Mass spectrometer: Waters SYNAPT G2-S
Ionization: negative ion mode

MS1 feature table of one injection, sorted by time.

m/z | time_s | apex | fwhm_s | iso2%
513.132 | 89 | 5.6e2 | 31 | -
155.035 | 89 | 5.3e2 | 50 | -
396.123 | 89 | 5.2e2 | 27 | -
283.138 | 89 | 5.1e2 | 39 | -
316.103 | 89 | 4.9e2 | 31 | -
350.094 | 89 | 4.9e2 | 23 | -
246.041 | 89 | 4.6e2 | 23 | -
206.079 | 89 | 4.1e2 | 50 | -
125.024 | 89 | 3.3e2 | 30 | -
385.123 | 89 | 2.9e2 | 34 | -
349.157 | 89 | 2.9e2 | 58 | -
335.056 | 94 | 5.7e3 | 16 | -
340.181 | 94 | 2.4e3 | 27 | -
488.128 | 94 | 2.1e3 | 15 | -
283.066 | 94 | 2.0e3 | 16 | -
125.035 | 94 | 1.9e3 | 23 | -
556.114 | 94 | 1.5e3 | 11 | -
402.032 | 94 | 1.1e3 | 35 | -
371.145 | 94 | 9.5e2 | 27 | -
582.191 | 94 | 8.8e2 | 11 | -
143.118 | 94 | 8.6e2 | 34 | -
552.182 | 94 | 8.5e2 | 23 | -
292.137 | 94 | 8.5e2 | 34 | -
286.186 | 94 | 8.2e2 | 23 | -
271.079 | 94 | 7.9e2 | 35 | -
226.107 | 94 | 7.9e2 | 41 | -
314.119 | 94 | 7.5e2 | 39 | -
370.191 | 94 | 7.0e2 | 19 | -
244.117 | 94 | 5.6e2 | 49 | -
172.097 | 94 | 4.9e2 | 61 | -
181.050 | 94 | 4.5e2 | 80 | -
325.089 | 94 | 4.4e2 | 23 | -
168.065 | 94 | 3.8e2 | 54 | -
298.090 | 94 | 3.3e2 | 34 | -
605.987 | 94 | 2.7e2 | 20 | -
217.118 | 97 | 3.1e3 | 31 | -
224.089 | 97 | 2.9e3 | 46 | -
360.122 | 97 | 2.1e3 | 34 | -
202.107 | 97 | 1.7e3 | 42 | -
203.103 | 97 | 1.3e3 | 22 | -
215.052 | 97 | 1.2e3 | 42 | -
201.086 | 97 | 7.0e2 | 15 | -
214.107 | 97 | 6.0e2 | 31 | -
236.089 | 97 | 5.9e2 | 39 | -
577.247 | 97 | 5.9e2 | 19 | -
240.868 | 97 | 5.0e2 | 149 | -
271.091 | 97 | 4.1e2 | 22 | -
230.112 | 97 | 3.8e2 | 39 | -
138.056 | 101 | 5.8e3 | 20 | -
144.045 | 101 | 5.3e3 | 30 | -
330.113 | 101 | 3.4e3 | 39 | -
147.066 | 101 | 2.4e3 | 50 | -
188.034 | 101 | 1.9e3 | 27 | -
360.060 | 101 | 1.8e3 | 34 | -
231.133 | 101 | 1.5e3 | 38 | -
454.185 | 101 | 1.3e3 | 27 | -
270.094 | 101 | 1.2e3 | 58 | -
286.057 | 101 | 1.2e3 | 39 | -
171.065 | 101 | 8.1e2 | 46 | -
108.045 | 101 | 7.1e2 | 23 | -
490.015 | 101 | 6.5e2 | 23 | -
354.042 | 101 | 6.1e2 | 22 | -
283.261 | 101 | 5.7e2 | 175 | -
274.126 | 101 | 5.4e2 | 31 | -
422.029 | 101 | 5.3e2 | 27 | -
496.030 | 101 | 5.1e2 | 46 | -
259.126 | 101 | 4.7e2 | 34 | -
174.095 | 101 | 3.9e2 | 19 | -
293.077 | 101 | 3.8e2 | 42 | -
165.055 | 101 | 3.6e2 | 34 | -
230.065 | 101 | 2.9e2 | 27 | -
156.894 | 101 | 2.6e2 | 30 | -
256.021 | 105 | 9.6e2 | 27 | -
240.908 | 105 | 8.2e2 | 115 | -
299.119 | 105 | 6.6e2 | 39 | -
244.885 | 105 | 6.4e2 | 50 | -
202.072 | 105 | 4.3e2 | 30 | -
522.169 | 105 | 4.1e2 | 34 | -
238.868 | 105 | 3.7e2 | 65 | -
270.063 | 105 | 2.8e2 | 19 | -
249.962 | 105 | 2.2e2 | 41 | -
102.949 | 105 | 2.1e2 | 23 | -
251.076 | 109 | 3.1e3 | 15 | -
255.094 | 109 | 2.7e3 | 22 | -
244.128 | 109 | 1.7e3 | 30 | -
254.915 | 109 | 7.0e2 | 39 | -
398.862 | 109 | 7.0e2 | 53 | -
148.899 | 109 | 4.2e2 | 118 | -
189.054 | 109 | 2.8e2 | 27 | -
329.085 | 109 | 2.7e2 | 22 | -
139.039 | 109 | 2.5e2 | 42 | -
392.845 | 109 | 2.3e2 | 31 | -
173.092 | 113 | 2.3e3 | 31 | -
292.075 | 113 | 1.5e3 | 38 | -
262.127 | 113 | 1.1e3 | 46 | -
428.046 | 113 | 1.0e3 | 30 | -
150.915 | 113 | 9.6e2 | 65 | -
211.071 | 113 | 7.0e2 | 38 | -
304.910 | 113 | 6.4e2 | 141 | -
186.112 | 113 | 6.3e2 | 34 | -
